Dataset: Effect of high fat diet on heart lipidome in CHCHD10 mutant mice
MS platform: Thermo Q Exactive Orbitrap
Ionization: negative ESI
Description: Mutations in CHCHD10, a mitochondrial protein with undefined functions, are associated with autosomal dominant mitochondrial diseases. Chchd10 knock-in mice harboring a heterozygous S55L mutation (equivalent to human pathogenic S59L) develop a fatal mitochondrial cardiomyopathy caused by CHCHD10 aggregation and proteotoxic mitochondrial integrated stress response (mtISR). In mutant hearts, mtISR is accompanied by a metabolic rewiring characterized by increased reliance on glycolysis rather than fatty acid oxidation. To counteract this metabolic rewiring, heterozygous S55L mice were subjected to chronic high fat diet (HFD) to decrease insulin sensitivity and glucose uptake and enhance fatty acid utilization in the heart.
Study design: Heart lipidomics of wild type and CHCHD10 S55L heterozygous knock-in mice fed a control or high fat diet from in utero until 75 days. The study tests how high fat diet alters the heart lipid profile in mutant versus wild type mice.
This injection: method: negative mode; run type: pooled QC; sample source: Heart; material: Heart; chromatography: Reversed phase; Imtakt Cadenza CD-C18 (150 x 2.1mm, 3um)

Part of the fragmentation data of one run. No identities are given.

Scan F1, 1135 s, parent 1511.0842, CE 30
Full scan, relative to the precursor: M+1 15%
Peak m/z,I
91.8098,8
140.0116,6
279.2324,7
281.2481,100
282.2527,26
283.2639,49
303.2328,47
304.2355,8
305.2494,6
742.5331,7

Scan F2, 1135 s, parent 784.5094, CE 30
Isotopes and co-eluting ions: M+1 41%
Peak m/z,I
253.2180,4
255.2332,29
281.2489,100
716.5208,22

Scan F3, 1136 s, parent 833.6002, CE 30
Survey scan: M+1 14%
Peak m/z,I
279.2330,73
280.2361,100
281.2391,44
282.2427,14
283.2642,67
284.2671,39
285.2695,17
303.2331,58
766.5357,18
773.5772,36

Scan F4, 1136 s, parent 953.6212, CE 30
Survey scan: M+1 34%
Peak m/z,I
259.2422,5
283.2642,64
303.2328,100
480.3078,6
766.5471,27

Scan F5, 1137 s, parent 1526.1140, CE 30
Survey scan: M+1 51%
Peak m/z,I
91.8063,29
193.4871,15
265.9100,14
281.2480,29
283.2642,64
303.2321,100
327.8446,13
386.4604,15
766.5316,53
873.3182,15

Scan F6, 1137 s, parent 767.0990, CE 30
Peak m/z,I
78.9588,5
140.0116,9
196.0380,5
259.2430,9
283.2642,74
284.2679,17
303.2328,100
304.2360,19
480.3097,7

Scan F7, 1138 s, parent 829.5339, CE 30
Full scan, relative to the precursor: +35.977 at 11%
Peak m/z,I
61.9879,5
279.2328,100
281.2482,6
283.2640,67
303.2327,37
766.5387,11
770.5709,25

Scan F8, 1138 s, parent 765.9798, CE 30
Peak m/z,I
140.0115,6
259.2427,7
283.2641,55
303.2328,100
480.3111,8

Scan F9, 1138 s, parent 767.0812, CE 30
Peak m/z,I
78.9589,6
140.0117,12
196.0374,7
259.2419,7
283.2643,66
284.2679,14
303.2328,100
304.2365,21
480.3092,5

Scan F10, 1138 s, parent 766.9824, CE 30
Peak m/z,I
59.0134,4
78.9588,6
140.0116,12
196.0380,8
259.2433,11
283.2641,77
284.2673,13
303.2329,100
304.2357,17
480.3126,6

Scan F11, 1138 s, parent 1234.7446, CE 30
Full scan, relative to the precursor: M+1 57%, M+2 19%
Peak m/z,I
56.0292,6
78.9589,14
87.0088,27
152.9955,100
163.8466,7
279.2327,47
280.2372,9
290.0881,14
592.3690,8
1132.2455,8

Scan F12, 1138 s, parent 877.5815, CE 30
Peak m/z,I
152.9967,39
232.9637,25
241.0121,100
281.2488,38
283.2638,43
295.2645,36
297.2787,46
305.7346,24
831.4053,27
877.5703,94

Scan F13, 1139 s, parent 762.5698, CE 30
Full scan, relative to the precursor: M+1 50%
Peak m/z,I
78.9589,5
255.2329,100
329.2479,9
464.3129,6
702.5451,18

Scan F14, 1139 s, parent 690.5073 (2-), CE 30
Peak m/z,I
91.8052,7
91.8104,7
255.2329,100
378.8220,4
477.9221,4
478.9099,13
566.9651,13
690.5020,15
1048.6854,5
1290.3613,5

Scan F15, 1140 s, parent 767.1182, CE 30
Peak m/z,I
59.0133,5
78.9590,7
140.0116,9
196.0372,7
259.2430,10
283.2641,82
284.2681,11
303.2329,100
304.2364,22
480.3108,7

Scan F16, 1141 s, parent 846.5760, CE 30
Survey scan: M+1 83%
Peak m/z,I
281.2478,5
283.2643,46
305.2485,100
796.5865,27

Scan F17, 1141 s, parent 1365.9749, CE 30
Peak m/z,I
336.2327,100
422.4801,89
475.3442,97
785.6841,92
867.7171,81
1019.4937,90
1050.4705,95
1065.3030,91

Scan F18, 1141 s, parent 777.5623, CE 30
Peak m/z,I
78.9590,62
168.0430,72
255.2333,5
329.2480,9
330.2514,4
355.2635,8
356.2681,4
717.5909,100
777.5575,8

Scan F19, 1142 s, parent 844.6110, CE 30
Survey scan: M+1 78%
Peak m/z,I
173.1816,5
279.2327,100
281.2487,88
283.2643,5
295.2645,55
297.2804,36
784.5894,48

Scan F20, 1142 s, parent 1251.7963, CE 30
Peak m/z,I
87.0089,94
143.1234,82
275.0901,75
655.5900,89
668.5192,81
709.9689,80
1048.1128,100

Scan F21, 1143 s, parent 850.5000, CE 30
Peak m/z,I
283.2645,92
284.2663,11
303.2328,100
305.2473,10
306.2538,10
415.0137,9
628.6583,10

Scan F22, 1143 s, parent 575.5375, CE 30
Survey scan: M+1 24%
Peak m/z,I
143.1060,51
161.8541,48
172.9055,53
266.2498,96
399.9218,50
453.3207,53
474.2208,56
529.5287,100

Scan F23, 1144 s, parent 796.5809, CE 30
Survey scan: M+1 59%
Peak m/z,I
78.9590,4
283.2635,45
305.2486,100
331.2592,5
796.5781,12

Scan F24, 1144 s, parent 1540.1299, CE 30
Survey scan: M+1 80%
Peak m/z,I
60.1524,9
84.9668,9
91.8090,31
117.4236,9
244.7729,9
283.2646,100
303.2322,99
766.5341,54
1262.5835,13
1347.3749,12

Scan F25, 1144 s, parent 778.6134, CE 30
Peak m/z,I
78.9589,19
168.0429,27
255.2329,100
281.2477,14
329.2479,7
717.5839,8
718.5842,33

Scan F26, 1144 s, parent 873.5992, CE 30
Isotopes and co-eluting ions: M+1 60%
Peak m/z,I
61.9880,100
336.9774,4

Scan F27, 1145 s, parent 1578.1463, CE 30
Peak m/z,I
78.9590,5
140.0114,6
196.0374,7
259.2428,8
283.2641,69
303.2330,100
480.3091,5
766.5385,33

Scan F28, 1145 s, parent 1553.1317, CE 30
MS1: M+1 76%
Peak m/z,I
91.8065,13
140.0117,7
259.2425,8
281.2492,17
283.2639,74
284.2674,15
303.2332,100
304.2365,25
766.5361,32
767.5404,22

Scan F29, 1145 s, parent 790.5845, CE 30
Peak m/z,I
78.9590,43
140.0117,11
168.0429,38
281.2487,22
282.2519,18
283.2664,100
327.2329,68
480.3093,12
729.5868,12
730.5934,43

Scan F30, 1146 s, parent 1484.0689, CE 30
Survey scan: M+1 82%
Peak m/z,I
81.0029,12
128.8690,11
219.1469,16
255.2321,17
281.2486,84
283.2644,99
303.2334,100
716.5233,17
766.5354,47

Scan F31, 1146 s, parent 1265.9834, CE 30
Peak m/z,I
110.0223,95
423.4188,72
457.0956,76
471.8497,76
495.3568,81
607.6497,97
855.3914,79
894.3159,100
1064.9608,97
1134.6295,86

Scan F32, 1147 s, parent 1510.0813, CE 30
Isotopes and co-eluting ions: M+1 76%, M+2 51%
Peak m/z,I
91.8078,30
140.0116,16
259.2435,8
279.2326,63
281.2486,44
283.2641,96
303.2332,100
742.5355,24
766.5341,35
1191.1368,6

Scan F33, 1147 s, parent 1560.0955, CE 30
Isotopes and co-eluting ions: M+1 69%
Peak m/z,I
91.8085,38
140.0110,11
283.2644,100
303.2333,87
329.2465,40
480.3039,12
607.1293,11
766.5282,35
792.5421,16
1310.6101,12

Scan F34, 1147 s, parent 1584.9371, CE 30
Peak m/z,I
59.0138,30
83.0135,30
91.8089,100
148.3945,33
154.0510,35
247.9547,32
347.7921,36
499.6110,28
633.2592,29
811.9315,35

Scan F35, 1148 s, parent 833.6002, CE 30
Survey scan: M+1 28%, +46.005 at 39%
Peak m/z,I
279.2327,71
280.2363,100
281.2388,63
282.2416,18
283.2642,77
284.2680,35
285.2703,29
303.2325,51
766.5295,10
773.5807,51

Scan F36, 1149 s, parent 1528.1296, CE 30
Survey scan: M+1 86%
Peak m/z,I
91.8095,6
279.2332,100
281.2485,13
283.2640,42
742.5411,18
1148.8066,5
1174.4812,4

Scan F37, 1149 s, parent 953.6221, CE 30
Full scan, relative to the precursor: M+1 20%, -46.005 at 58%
Peak m/z,I
283.2640,69
303.2327,100
446.4881,11
584.5601,12
766.5399,39

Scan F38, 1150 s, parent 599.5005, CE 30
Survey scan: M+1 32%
Peak m/z,I
61.9880,100

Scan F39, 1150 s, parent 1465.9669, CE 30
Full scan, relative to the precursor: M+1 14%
Peak m/z,I
65.0898,61
70.8863,59
129.8480,70
360.1209,83
437.4244,85
591.5269,87
644.9031,87
891.1066,100
1330.0908,100

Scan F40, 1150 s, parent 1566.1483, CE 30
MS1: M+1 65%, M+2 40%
Peak m/z,I
67.9241,8
80.4287,8
84.1996,9
96.8290,8
159.9662,8
279.2328,100
283.2643,37
742.5380,33
891.6354,10
1085.3724,11

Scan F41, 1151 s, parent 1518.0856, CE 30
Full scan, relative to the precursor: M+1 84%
Peak m/z,I
91.8088,8
140.0115,9
279.2328,100
280.2358,10
283.2410,7
283.2671,32
327.2332,28
464.3118,11
742.5344,14
774.5428,20

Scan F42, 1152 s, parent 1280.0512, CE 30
Peak m/z,I
279.2328,100
283.2640,33
742.5389,15

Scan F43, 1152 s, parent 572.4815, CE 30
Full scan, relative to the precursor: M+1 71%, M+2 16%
Peak m/z,I
112.1310,67
248.1812,93
298.8337,81
307.1660,89
493.0570,100

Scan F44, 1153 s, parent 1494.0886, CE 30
Peak m/z,I
140.0119,5
279.2326,100
283.2632,35
331.2642,85
436.2827,9
742.5366,21
750.5460,29
1194.9662,4

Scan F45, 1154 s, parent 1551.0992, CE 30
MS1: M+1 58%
Peak m/z,I
91.8072,35
140.0116,19
196.0374,28
279.2343,29
283.2428,47
327.2323,100
328.2360,37
464.3137,36
774.5418,59
775.5415,44

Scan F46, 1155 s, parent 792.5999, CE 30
Peak m/z,I
78.9589,15
140.0115,12
255.2329,43
256.2362,40
257.2388,11
283.2647,100
284.2695,13
285.2583,14
329.2484,94
732.5820,23

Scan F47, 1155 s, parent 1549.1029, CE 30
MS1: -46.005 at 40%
Peak m/z,I
91.8054,35
91.8110,26
140.0114,22
279.2322,100
283.2392,26
283.2666,35
297.2794,100
327.2327,100
774.5489,24
996.4050,17

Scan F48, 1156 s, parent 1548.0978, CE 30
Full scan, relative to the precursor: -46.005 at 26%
Peak m/z,I
85.7294,10
91.8053,45
91.8115,21
129.3563,10
140.0121,10
279.2342,100
283.2646,22
297.2789,37
327.2326,42
804.5513,36

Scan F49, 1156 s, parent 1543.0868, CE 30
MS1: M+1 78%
Peak m/z,I
91.8104,64
279.2322,100
283.2639,66
303.2335,62
327.2305,29
367.3166,15
413.0548,16
742.5316,17
842.7690,16
881.6929,17

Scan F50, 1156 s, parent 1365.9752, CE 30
Peak m/z,I
61.9294,61
106.0550,76
221.8197,100
444.8924,82

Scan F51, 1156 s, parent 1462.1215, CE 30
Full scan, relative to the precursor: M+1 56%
Peak m/z,I
231.8562,5
279.2333,100
283.2645,32
742.5283,7
768.6252,5
1095.3158,6
1305.5148,5

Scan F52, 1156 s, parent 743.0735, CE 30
Peak m/z,I
140.0120,5
279.2327,100
280.2360,15
283.2641,35
284.2677,5

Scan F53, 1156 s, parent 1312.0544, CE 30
Peak m/z,I
76.0842,13
200.2395,13
265.0593,13
283.2428,22
327.2318,91
446.3029,16
464.3149,26
774.5452,100
800.8677,15

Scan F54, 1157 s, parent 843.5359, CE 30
Peak m/z,I
78.9590,48
279.2320,100
283.2413,17
293.2500,11
327.2338,54
328.2361,19
464.3140,34
465.3186,13
690.3721,12
775.5491,79

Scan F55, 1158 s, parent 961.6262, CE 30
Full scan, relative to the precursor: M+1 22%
Peak m/z,I
59.0135,11
203.0577,15
299.8281,15
327.2329,100
347.1388,19
403.2638,17
464.3173,23
518.8839,14
603.8053,16
774.5399,87

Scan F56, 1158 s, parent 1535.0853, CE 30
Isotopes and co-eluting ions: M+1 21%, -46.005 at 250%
Peak m/z,I
58.6151,16
79.5450,16
91.8091,46
105.4019,15
112.9210,18
279.2334,100
283.2639,36
347.1199,18
399.2032,16
1069.5486,23

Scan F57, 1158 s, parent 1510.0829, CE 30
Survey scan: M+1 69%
Peak m/z,I
91.8102,6
279.2330,100
280.2363,6
281.2504,6
283.2645,62
303.2329,71
314.4749,6
726.0002,6
766.5322,10
1322.7679,6

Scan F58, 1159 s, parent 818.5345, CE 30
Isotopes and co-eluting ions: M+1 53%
Peak m/z,I
78.9589,24
168.0432,14
269.2477,29
281.2484,100
282.2520,16
283.2639,47
331.2639,67
355.2647,33
750.5427,24
758.5750,30

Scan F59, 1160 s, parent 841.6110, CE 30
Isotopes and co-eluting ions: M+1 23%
Peak m/z,I
78.9589,67
152.9961,34
168.0434,43
283.2651,60
284.2675,40
303.2335,96
304.2361,70
754.5438,26
774.5386,34
781.6011,100

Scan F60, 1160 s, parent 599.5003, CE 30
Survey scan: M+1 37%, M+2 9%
Peak m/z,I
61.9880,100

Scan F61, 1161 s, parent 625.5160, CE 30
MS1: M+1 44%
Peak m/z,I
61.9880,100

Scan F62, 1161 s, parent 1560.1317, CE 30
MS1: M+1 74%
Peak m/z,I
166.5193,28
327.2317,42
361.0229,30
422.7639,30
774.5494,100
808.4943,30
1072.3011,28
1221.6859,35
1287.9731,28
1538.3995,32

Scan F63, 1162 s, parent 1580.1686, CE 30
Peak m/z,I
91.8061,12
279.2328,100
280.2363,18
283.2639,40
284.2677,6
351.4065,5
609.2700,5
609.7711,5
742.5374,10
743.5416,6

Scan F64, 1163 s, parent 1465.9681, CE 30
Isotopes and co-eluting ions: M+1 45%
Peak m/z,I
127.1327,79
166.1070,90
327.1320,87
345.3068,96
364.0619,83
623.2525,91
723.8849,100
819.0744,98
1101.5317,96
1108.2078,88

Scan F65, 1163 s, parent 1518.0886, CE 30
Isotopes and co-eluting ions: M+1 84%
Peak m/z,I
91.8068,29
130.1024,8
279.2326,100
283.2649,35
327.2328,37
333.8903,7
464.3134,10
742.5362,15
774.5432,9
1209.4877,9

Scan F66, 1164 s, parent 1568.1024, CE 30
Peak m/z,I
91.8058,91
185.4906,26
238.7005,23
283.2648,100
327.2336,84
329.2475,96
775.5397,22
792.5510,27
793.5518,22
898.2122,21

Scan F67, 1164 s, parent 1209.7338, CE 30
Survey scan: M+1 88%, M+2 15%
Peak m/z,I
78.9589,24
83.0479,5
152.9957,100
279.2331,52
303.2332,9
358.3068,6
369.8388,6
433.2289,6
640.1155,7

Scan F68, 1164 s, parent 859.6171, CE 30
Peak m/z,I
168.0429,10
283.2657,99
284.2687,60
285.2710,19
305.2483,51
306.2513,100
307.2551,75
329.2476,52
798.5793,10
799.5887,39

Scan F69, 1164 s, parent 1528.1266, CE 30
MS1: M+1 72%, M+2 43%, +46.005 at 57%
Peak m/z,I
76.7896,12
91.8088,22
122.1141,12
163.6436,12
208.3372,13
279.2333,100
283.2635,26
407.6850,13
551.2222,13
804.5410,14

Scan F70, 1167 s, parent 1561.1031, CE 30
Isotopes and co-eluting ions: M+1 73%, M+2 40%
Peak m/z,I
91.8049,11
91.8098,24
283.2647,100
284.2682,11
303.2323,64
305.2482,14
329.2477,37
628.1166,11
766.5397,12
792.5491,15

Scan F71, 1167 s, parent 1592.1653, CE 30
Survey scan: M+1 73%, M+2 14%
Peak m/z,I
73.5010,11
91.8061,27
91.8110,13
225.6552,13
283.2640,100
285.2593,25
321.7619,11
329.2487,91
792.5510,62
1492.6700,14

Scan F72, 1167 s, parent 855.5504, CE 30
Peak m/z,I
283.2642,100
284.2659,16
303.2325,34
304.2365,22
305.2484,93
329.2479,18
508.3389,10
792.5527,9
795.5658,14
796.5880,23

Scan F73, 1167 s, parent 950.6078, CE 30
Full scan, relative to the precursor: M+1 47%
Peak m/z,I
80.1127,8
101.0645,7
112.9858,100
215.1888,8
254.2458,8
365.4510,9
391.6635,8

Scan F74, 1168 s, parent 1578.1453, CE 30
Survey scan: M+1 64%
Peak m/z,I
91.8054,24
91.8106,13
181.5227,14
208.4894,13
283.2646,100
285.2590,17
329.2479,80
413.0271,13
546.0200,13
792.5599,42

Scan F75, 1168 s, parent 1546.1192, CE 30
Peak m/z,I
91.8045,25
91.8105,30
222.6538,16
283.2641,93
285.2601,25
329.2487,100
331.2637,76
480.3110,19
1182.9152,21
1511.6279,20

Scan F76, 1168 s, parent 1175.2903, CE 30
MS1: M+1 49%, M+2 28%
Peak m/z,I
82.8665,12
91.0218,56
111.0846,12
165.0406,100
223.0280,99
727.5880,13

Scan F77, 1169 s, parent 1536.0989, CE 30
Peak m/z,I
91.8070,11
140.0117,9
279.2332,72
280.2351,13
283.2637,100
305.2491,17
329.2484,37
342.6551,7
397.6868,8
710.2215,8

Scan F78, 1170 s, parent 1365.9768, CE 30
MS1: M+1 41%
Peak m/z,I
171.1345,86
286.1013,78
451.2181,81
496.4915,77
530.2656,87
998.4683,96
1071.5007,100

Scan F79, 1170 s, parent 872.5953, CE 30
Peak m/z,I
61.9880,9
78.9592,9
152.9953,14
281.2489,11
283.2643,100
331.2648,37
559.7258,8
641.9675,11
649.3231,9
685.7932,8

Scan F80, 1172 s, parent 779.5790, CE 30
Peak m/z,I
78.9589,9
140.0117,12
255.2332,9
297.2801,13
303.2330,11
331.2642,100
332.2674,67
464.3130,10
465.3148,9
779.5797,22

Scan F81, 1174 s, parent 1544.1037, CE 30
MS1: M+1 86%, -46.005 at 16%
Peak m/z,I
91.8091,24
140.0121,13
283.2653,90
285.2589,17
303.2319,100
329.2483,65
414.0923,13
425.3208,17
750.5375,26
792.5494,23

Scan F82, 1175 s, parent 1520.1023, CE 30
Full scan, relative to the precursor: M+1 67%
Peak m/z,I
220.6161,9
283.2642,36
292.9781,9
303.2334,69
305.2485,100
324.0294,9
750.5400,15
768.5502,32
1196.4972,8
1502.5083,8

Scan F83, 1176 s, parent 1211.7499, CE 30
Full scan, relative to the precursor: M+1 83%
Peak m/z,I
78.9590,28
96.9694,5
152.9957,100
279.2332,46
305.2490,16
433.2348,5

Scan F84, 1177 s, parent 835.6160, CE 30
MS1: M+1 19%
Peak m/z,I
168.0430,9
255.2330,9
281.2484,80
282.2521,100
283.2581,68
284.2672,41
285.2707,17
310.2834,9
774.5887,13
775.5956,41

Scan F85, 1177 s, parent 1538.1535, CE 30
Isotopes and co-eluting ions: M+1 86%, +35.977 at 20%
Peak m/z,I
78.9588,11
91.8078,14
140.0118,6
196.0371,4
259.2424,13
303.2330,100
305.2474,13
329.2516,4
464.3130,15
750.5429,37

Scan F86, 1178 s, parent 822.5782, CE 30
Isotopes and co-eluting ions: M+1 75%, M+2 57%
Peak m/z,I
255.2325,5
281.2484,100
283.2639,37
772.5866,27

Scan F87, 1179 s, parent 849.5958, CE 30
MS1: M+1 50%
Peak m/z,I
61.9880,100
281.2492,7

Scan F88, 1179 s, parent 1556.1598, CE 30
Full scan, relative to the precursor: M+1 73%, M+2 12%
Peak m/z,I
91.8044,18
91.8107,15
140.0117,9
281.2485,6
283.2637,64
305.2483,100
762.1813,5
768.5497,27
1301.3779,6
1419.0731,6

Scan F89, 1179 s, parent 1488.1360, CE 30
Peak m/z,I
255.2328,22
281.2484,100
700.5291,21

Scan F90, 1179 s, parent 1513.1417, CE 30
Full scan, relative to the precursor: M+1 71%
Peak m/z,I
281.2484,21
303.2332,100
304.2354,38
416.1818,13
750.5394,20
751.5482,14
846.7704,10
1060.7593,11
1129.6906,13
1197.2375,11

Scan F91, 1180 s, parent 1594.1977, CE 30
Peak m/z,I
91.8051,16
91.8114,10
168.0429,6
255.2328,89
281.2485,100
283.2643,82
746.5702,33
772.5818,24

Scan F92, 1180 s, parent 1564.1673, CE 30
Peak m/z,I
78.9589,7
91.8061,10
285.2582,10
303.2345,11
329.2487,100
393.1095,6
464.3130,11
776.5580,47
1175.4281,7
1410.6368,8

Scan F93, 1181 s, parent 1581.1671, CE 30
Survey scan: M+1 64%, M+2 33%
Peak m/z,I
91.8068,24
141.9263,13
253.8950,14
283.2644,100
284.2655,21
329.2486,100
330.2515,29
372.3199,16
712.4911,15
1366.1326,15

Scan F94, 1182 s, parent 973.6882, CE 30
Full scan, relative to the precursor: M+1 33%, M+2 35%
Peak m/z,I
124.0765,10
142.0867,6
168.0667,4
186.0770,100

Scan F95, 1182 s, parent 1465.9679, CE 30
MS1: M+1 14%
Peak m/z,I
59.0477,71
63.9021,71
86.9903,60
126.9839,64
354.9738,70
493.5342,79
518.9509,81
650.1905,100
781.2948,89

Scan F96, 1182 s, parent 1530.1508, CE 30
Peak m/z,I
91.8057,25
109.5525,5
279.2332,100
283.2634,33
308.7792,6
322.8232,6
561.4444,5
609.3674,5
742.5322,27
1035.3871,6

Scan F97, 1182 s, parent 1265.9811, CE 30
Peak m/z,I
366.4106,70
526.2280,87
538.8463,74
550.6756,84
619.3934,83
1050.7141,100
1143.2449,81

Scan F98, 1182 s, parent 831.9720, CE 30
Peak m/z,I
281.2485,100
283.2643,36
772.5868,33

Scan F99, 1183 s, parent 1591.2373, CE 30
Peak m/z,I
78.9590,67
91.8085,10
168.0429,100
169.0461,4
281.2477,46
283.2638,12
743.6070,95
744.6110,71

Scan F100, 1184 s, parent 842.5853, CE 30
Peak m/z,I
78.9589,24
152.9958,43
281.2480,24
333.2789,8
337.3114,100
473.3027,15
755.5557,21
